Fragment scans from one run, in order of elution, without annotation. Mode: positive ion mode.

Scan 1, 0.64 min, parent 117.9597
58.0649/999 59.0728/620 59.9300/35 76.9327/72 94.9434/27

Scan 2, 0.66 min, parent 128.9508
59.9985/35 68.9820/53 69.9338/42 69.9828/254 83.0145/167 84.0807/34 86.9926/171 87.9934/818 100.0243/41 101.0253/423 105.0032/223 106.0041/999 119.0360/120 124.0148/130

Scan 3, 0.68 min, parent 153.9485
70.9800/315 71.9405/129 71.9833/63 84.0116/417 85.0150/206 88.9906/999 89.9940/183 101.0258/51 102.0224/456 103.0258/244 107.0013/815 108.0051/161 109.9592/53 130.9827/52

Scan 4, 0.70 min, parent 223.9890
68.9819/53 86.9925/42 98.9775/201 116.9882/687 126.9725/85 134.9987/951 144.9832/353 153.0094/131 154.9675/57 162.9937/946 172.9783/278 190.9886/999 200.9731/80 218.9838/256

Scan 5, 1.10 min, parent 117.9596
58.0649/999 59.0728/623 59.9300/26 76.9327/55 94.9433/27

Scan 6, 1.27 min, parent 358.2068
89.0594/999 107.0700/44 133.0858/171 151.0964/651

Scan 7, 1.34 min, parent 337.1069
123.0231/286 131.0491/467 135.0440/307 149.0393/219 149.0598/330 151.0760/237 161.0598/497 165.0912/700 173.0786/802 174.0826/327 175.0551/335 175.0835/665 177.0910/435 193.0653/999

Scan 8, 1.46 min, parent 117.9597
58.0650/999 59.0728/634 59.9301/33 76.9328/60 94.9435/27

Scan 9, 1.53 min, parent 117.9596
58.0650/999 59.0728/628 59.9301/31 76.9328/54 94.9433/27

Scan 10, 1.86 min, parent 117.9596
58.0649/999 59.0728/638 59.9301/30 76.9327/64 94.9433/29

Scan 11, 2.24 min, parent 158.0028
53.9389/66 60.9863/75 70.0648/999 70.9415/80 74.9372/67 75.9351/73 78.9967/644 84.0807/34 92.9478/48 93.9456/41 97.0073/332 106.9917/128 116.0700/39 129.9861/36

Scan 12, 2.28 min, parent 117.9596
58.0649/999 59.0728/615 59.9300/29 76.9328/53 94.9433/28

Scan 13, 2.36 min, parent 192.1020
55.9346/173 72.9373/110 90.9479/107 105.0701/150 116.9661/71 148.0765/79 149.0841/183 177.0796/999 192.1031/546

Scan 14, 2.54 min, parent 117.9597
58.0649/999 59.0728/645 59.9301/25 76.9328/51 94.9433/23

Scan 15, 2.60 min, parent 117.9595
58.0649/999 59.0727/632 59.9301/21 76.9327/46 94.9433/23

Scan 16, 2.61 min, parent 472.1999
100.0212/132 146.0269/999 292.1361/48 310.1483/70 472.2013/162

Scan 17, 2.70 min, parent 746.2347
83.0501/175 85.0293/999 95.0502/27 97.0657/48 111.0453/105 125.0611/35 127.0406/135 141.0202/184 143.0716/37 157.0516/67 171.0677/106 183.0310/61 201.0421/278 261.0645/79

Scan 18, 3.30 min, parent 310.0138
149.0055/88 149.0596/41 159.0673/32 162.0367/72 178.0321/999 190.0319/135 192.0476/118 206.0271/431 206.0493/24 207.0583/83 208.0428/199 236.0374/39

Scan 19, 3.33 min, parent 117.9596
58.0650/999 59.0728/641 59.9301/20 76.9328/41

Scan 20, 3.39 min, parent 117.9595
58.0649/999 59.0728/638 76.9328/37

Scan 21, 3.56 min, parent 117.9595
58.0650/999 59.0728/619 76.9328/32

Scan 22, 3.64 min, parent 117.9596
58.0649/999 59.0728/629 76.9327/39

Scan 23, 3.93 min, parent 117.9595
58.0649/999 59.0728/655 76.9327/30

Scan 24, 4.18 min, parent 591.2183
98.0605/491 152.0715/999 165.0197/95 207.0305/259 249.1668/48 270.1336/51 296.1158/390 432.1327/87 460.1285/220 520.1492/616

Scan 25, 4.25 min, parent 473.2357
124.0085/46 132.9584/74 174.9692/350 177.0549/57 200.9485/146 203.0530/64 225.1102/999 256.2202/46 266.1405/59 293.1731/167 295.1886/359 302.8726/52 473.2343/171

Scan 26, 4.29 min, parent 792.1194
391.9984/255 397.0011/286 407.9947/429 410.0087/315 426.0048/564 427.0118/240 438.0034/360 450.0044/999 452.0189/246 468.0149/590 469.0196/240 480.0149/312 493.0228/204 511.0308/222

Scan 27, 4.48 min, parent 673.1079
354.9893/819 382.9852/449 383.9932/455 385.0008/552 395.9930/438 402.0037/421 409.0007/695 410.0090/331 426.0032/999 427.0112/445 436.9955/408 438.0034/472 487.0312/445 522.0449/597

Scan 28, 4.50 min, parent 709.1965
295.0660/175 307.0647/215 325.0761/618 337.0761/559 349.0762/411 355.0873/324 361.0759/171 363.0924/155 379.0879/845 391.0887/999 403.0873/166 409.0992/805 427.1097/233 457.1020/155

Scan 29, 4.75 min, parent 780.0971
369.0057/125 381.0065/59 382.0135/160 384.9999/260 398.0088/269 400.0236/89 410.0093/85 416.0184/61 424.0236/256 426.0030/999 436.0237/114 440.0182/456 452.0181/96 518.0501/133

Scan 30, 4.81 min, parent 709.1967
307.0657/317 325.0759/290 337.0759/688 355.0869/310 379.0877/999 391.0885/527 403.0885/582 409.0992/320 421.0995/884 433.0989/287 445.1016/257 451.1103/269 475.1103/308 493.1217/287

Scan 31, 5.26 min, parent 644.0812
369.0060/687 381.0065/367 385.0010/235 398.0099/241 399.0171/778 411.0175/440 417.0281/429 424.0245/219 426.0041/999 440.0204/593 441.0277/970 453.0276/388 465.0283/249 483.0381/715

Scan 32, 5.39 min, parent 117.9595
58.0653/999 59.0731/644

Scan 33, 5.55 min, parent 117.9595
58.0649/999 59.0727/629 76.9327/28

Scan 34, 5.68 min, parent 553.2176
98.0598/999 99.0632/185 152.0468/118 179.0340/78 274.1080/81 275.1114/84 302.1029/225 303.1062/266 330.0977/177 331.1010/276 367.0816/76 368.0851/131 384.0804/122 406.1255/203

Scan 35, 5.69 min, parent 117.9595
58.0649/999 59.0727/634 76.9327/27

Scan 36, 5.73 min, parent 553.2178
98.0598/999 152.0464/134 179.0343/93 207.0651/92 274.1087/110 302.1024/364 307.0616/54 330.0969/333 335.0536/81 363.0502/81 367.0827/145 383.0750/151 405.1221/143 464.1369/98

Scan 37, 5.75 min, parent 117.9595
58.0650/999 59.0728/628 76.9328/25

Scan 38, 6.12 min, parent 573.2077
98.0598/33 110.0234/42 152.0705/999 153.0738/356 154.0756/119 223.1447/28

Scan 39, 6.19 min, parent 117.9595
58.0654/999 59.0732/621 76.9333/22

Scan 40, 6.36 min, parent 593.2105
152.0705/98 245.1258/725 247.0207/42 258.0733/100 272.0891/48 283.0815/173 298.1048/999 300.0839/374 318.0944/489 328.1175/101 356.0488/37 371.0720/41 522.1357/42 593.2091/427

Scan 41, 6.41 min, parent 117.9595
58.0649/999 59.0727/619 76.9327/27

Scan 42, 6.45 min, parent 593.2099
152.0701/321 153.0736/126 245.1258/370 246.1293/237 247.0209/176 290.0998/123 298.1048/955 299.1083/999 316.1153/117 317.1189/116 318.0945/565 319.0978/496 409.1449/123 523.1400/153

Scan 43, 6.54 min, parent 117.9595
58.0650/999 59.0728/626 76.9328/26

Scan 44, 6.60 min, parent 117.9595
58.0649/999 59.0728/619 76.9327/34 94.9432/20

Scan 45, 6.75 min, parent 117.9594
58.0649/999 59.0727/629 76.9327/26

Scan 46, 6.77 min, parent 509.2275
98.0598/999 99.0631/196 204.9791/65 216.9796/116 227.0004/205 228.9798/144 245.0111/72 246.9905/68 257.0110/76 258.9903/233 269.0114/63 270.9904/196 289.0015/103 331.0118/67

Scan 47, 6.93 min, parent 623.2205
215.0314/108 258.0744/151 300.0842/131 301.3674/55 313.0925/376 318.0952/999 328.1158/839 328.1585/72 492.1280/68 505.9148/61 510.2073/55 550.4121/54 552.1464/75 623.2240/203

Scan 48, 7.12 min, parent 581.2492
98.0605/491 152.0714/97 195.0665/415 220.0988/132 225.0781/117 250.1084/90 263.0801/102 278.1049/999 314.1384/61 411.0718/77 420.1455/74 439.0705/93 468.1673/72 581.2571/184

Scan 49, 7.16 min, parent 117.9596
58.0650/999 59.0728/638 76.9328/23

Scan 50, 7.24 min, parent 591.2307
152.0703/135 161.8448/39 215.0324/69 245.1266/334 276.1240/58 285.0943/35 286.1055/863 298.1054/52 313.0928/120 328.1157/999 591.2341/79

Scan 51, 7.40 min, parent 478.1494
70.0648/38 98.0598/999 321.0767/81 349.0710/436 364.0580/259 379.0822/167 390.1340/22 420.1454/26 450.1557/38

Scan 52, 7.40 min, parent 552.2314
98.0604/999 99.0639/302 350.0766/172 351.0788/254 352.0813/273 366.0660/112 367.0725/139 380.0878/129 381.0898/285 382.0941/372 423.1575/168 451.1620/96 452.1649/257 453.1669/631

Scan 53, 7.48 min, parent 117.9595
58.0650/999 59.0728/625 76.9328/30

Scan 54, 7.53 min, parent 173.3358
55.9342/999 71.9291/44 72.9369/157 73.9447/66 89.9398/23 90.9475/122 96.9608/73 105.9346/40 107.9504/24 113.9635/44 114.9713/37 128.9506/110

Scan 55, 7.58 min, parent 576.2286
79.9495/53 81.0695/87 290.2704/56 298.1057/661 299.1088/999 300.1109/927 301.1138/600 333.7340/58 349.1492/56 489.0821/64

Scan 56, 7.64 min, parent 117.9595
58.0650/999 59.0728/623 59.9300/22 76.9328/52 94.9434/21

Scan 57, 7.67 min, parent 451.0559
70.0649/25 98.0596/519 99.0630/129 225.8688/22 274.0733/26 274.1075/999 289.7112/21

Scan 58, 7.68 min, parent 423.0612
169.8445/52 205.0486/73 206.0562/200 207.0593/111 208.0620/140 219.9610/59 274.1081/999

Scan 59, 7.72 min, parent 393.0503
70.0649/194 147.0440/38 175.0392/202 176.0471/54 178.0627/439 205.0498/382 206.0576/999 244.0975/34 314.0106/22

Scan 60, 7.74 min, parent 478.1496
70.0648/41 98.0598/999 321.0763/86 349.0710/420 364.0580/236 379.0819/174 420.1450/27 450.1547/28

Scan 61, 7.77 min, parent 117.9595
58.0653/999 59.0732/653 76.9332/29

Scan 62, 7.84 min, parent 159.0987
55.9343/999 71.9291/95 72.9369/339 76.9328/121 89.9397/35 90.9475/161 94.9433/40 96.9607/31 107.9502/49 113.9636/26 128.9507/38

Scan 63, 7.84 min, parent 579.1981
205.0495/33 244.0966/999 245.1003/37 290.0326/29 296.0727/33 303.0399/86 318.0269/181 333.0500/317 336.0374/54 365.0400/25

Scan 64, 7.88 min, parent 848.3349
298.1049/999 299.1083/745 300.1112/295 575.2350/29

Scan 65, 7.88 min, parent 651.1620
141.9948/86 198.0212/999 205.0485/92 216.0325/141 263.0229/92 276.1217/118 302.0477/75 317.0353/142 320.0577/72 332.0589/884 333.0270/75 348.0545/121 350.0698/177 376.0490/740

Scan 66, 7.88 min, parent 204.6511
91.0540/330 119.0491/313 147.0439/136 161.0226/128 162.0312/999 175.0393/68 190.0264/352

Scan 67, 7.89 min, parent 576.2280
298.1055/559 299.1087/893 300.1119/999 301.1147/533 317.1207/49 514.5422/43

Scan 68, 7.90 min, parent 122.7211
56.9646/999 77.0083/34 79.0178/73

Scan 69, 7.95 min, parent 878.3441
433.1736/22 458.1215/41 472.1349/26 486.1156/142 490.1469/56 571.2017/33 573.2205/71 585.2204/104 588.2098/24 603.1172/29 603.2302/999 603.3438/26

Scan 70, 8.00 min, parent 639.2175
235.0605/52 274.1083/999 275.1113/43 277.0623/26 306.1349/35 320.0435/207 326.0833/29 333.0516/111 334.0586/22 363.0608/63 365.0415/138 366.0484/82 381.0731/48 395.0518/84

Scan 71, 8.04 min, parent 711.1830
198.0247/225 235.0640/446 306.1391/214 332.0633/103 345.0349/182 347.0507/274 350.0732/161 362.0746/999 363.0461/347 365.0616/108 378.0704/209 380.0859/985 391.0418/142 406.0656/663

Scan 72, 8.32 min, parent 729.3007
98.0613/229 177.0577/60 194.0966/999 307.0663/72 335.0596/124 351.0920/114 365.0713/170 377.0713/67 405.1275/205 422.1673/96 529.1580/80 544.1442/86 559.1692/491 630.2443/91

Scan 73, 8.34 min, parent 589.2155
152.0701/21 261.1208/106 283.0818/47 296.0893/80 298.1049/992 299.0762/29 314.0997/999 589.2145/59

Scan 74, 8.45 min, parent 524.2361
70.0649/43 72.0805/26 98.0598/999 99.0632/401 100.0647/106 101.0674/27 355.1078/27 356.1117/26 381.0887/34 382.0906/42 453.1622/23

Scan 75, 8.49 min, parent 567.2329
98.0598/24 152.0706/219 153.0738/71 190.0262/62 191.0294/29 205.0497/999 206.0531/568 276.1235/177 277.1267/187

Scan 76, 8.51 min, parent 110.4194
55.9342/168 71.9402/31 72.9369/999 77.9984/27 87.0038/155 90.9474/662 91.9479/31 99.9478/30

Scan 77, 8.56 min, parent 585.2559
152.0700/243 235.0598/31 296.1256/371 312.1204/999 312.1626/28

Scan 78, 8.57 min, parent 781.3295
233.8324/35 283.0818/144 298.1053/690 312.1210/999 492.1995/920 492.2755/67

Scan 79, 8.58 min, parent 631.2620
152.0701/43 312.1207/422 327.1073/44 342.1306/999 342.1689/192

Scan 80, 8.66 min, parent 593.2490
98.0598/447 152.0706/27 351.0868/124 378.0741/160 379.0820/999 379.1375/28 394.0691/683 409.0288/34 409.0924/798 450.1528/30 480.1657/224

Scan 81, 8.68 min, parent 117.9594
58.0649/999 59.0728/646 76.9328/35 95.0489/24

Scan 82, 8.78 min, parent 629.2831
110.8720/33 152.0705/227 153.0744/50 166.0870/71 179.0703/75 326.0912/52 326.1370/999 342.8606/32 497.1842/94 556.1969/351

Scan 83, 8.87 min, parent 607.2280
205.0495/24 258.1122/999 259.1156/39 317.0549/47 332.0422/247 347.0652/283 350.0522/78 365.0752/26 379.0554/34

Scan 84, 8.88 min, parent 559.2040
98.0594/54 121.0494/73 175.1774/49 213.0160/728 244.0965/211 283.0824/530 284.0899/637 298.1056/999 488.1317/93 537.3123/50

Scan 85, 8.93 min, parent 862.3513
244.0676/36 244.0965/815 245.0995/126 245.1265/70 258.1237/29 283.0815/131 295.0744/111 298.1048/457 333.0299/71 348.0517/167 349.0540/32 573.2195/999 623.1668/272 624.1714/161

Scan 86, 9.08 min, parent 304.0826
70.0647/80 143.9955/41 145.0029/105 165.0543/264 180.8881/50 190.8719/62 205.0497/89 208.8830/193 220.0371/36 226.8934/59 238.9849/87 244.0967/999 260.0226/40 290.0328/50

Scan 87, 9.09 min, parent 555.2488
110.0234/39 111.0267/20 152.0704/999 153.0737/807 154.0757/541 155.0783/195 156.0807/35 207.0547/27

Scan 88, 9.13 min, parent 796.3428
98.0604/999 141.0369/66 204.8119/73 205.0509/385 238.1625/81 245.2473/89 276.1248/367 298.1050/93 299.1136/111 328.1178/130 353.1044/180 406.3022/102 450.1514/96

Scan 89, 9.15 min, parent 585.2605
96.9469/41 152.0704/999 153.0737/859 154.0757/476 155.0787/151 269.3013/46 480.5517/55

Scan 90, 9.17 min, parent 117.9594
58.0653/999 59.0732/627 76.9332/31 95.0495/21

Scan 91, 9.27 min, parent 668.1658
118.0859/812 205.0493/27 244.0683/28 244.0969/999 244.1262/25 276.1247/31 301.0399/32 461.0537/26 492.0757/72 552.0949/30 589.1299/127

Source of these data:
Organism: Piper
Acquired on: Orbitrap ID-X
Preparation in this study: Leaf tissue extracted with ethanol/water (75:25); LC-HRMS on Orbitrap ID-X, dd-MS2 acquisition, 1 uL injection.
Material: leaf
Method: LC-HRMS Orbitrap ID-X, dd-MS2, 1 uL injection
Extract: ethanol/water 75:25
Project: Piper Plants LC-HRMS Screening
Accession: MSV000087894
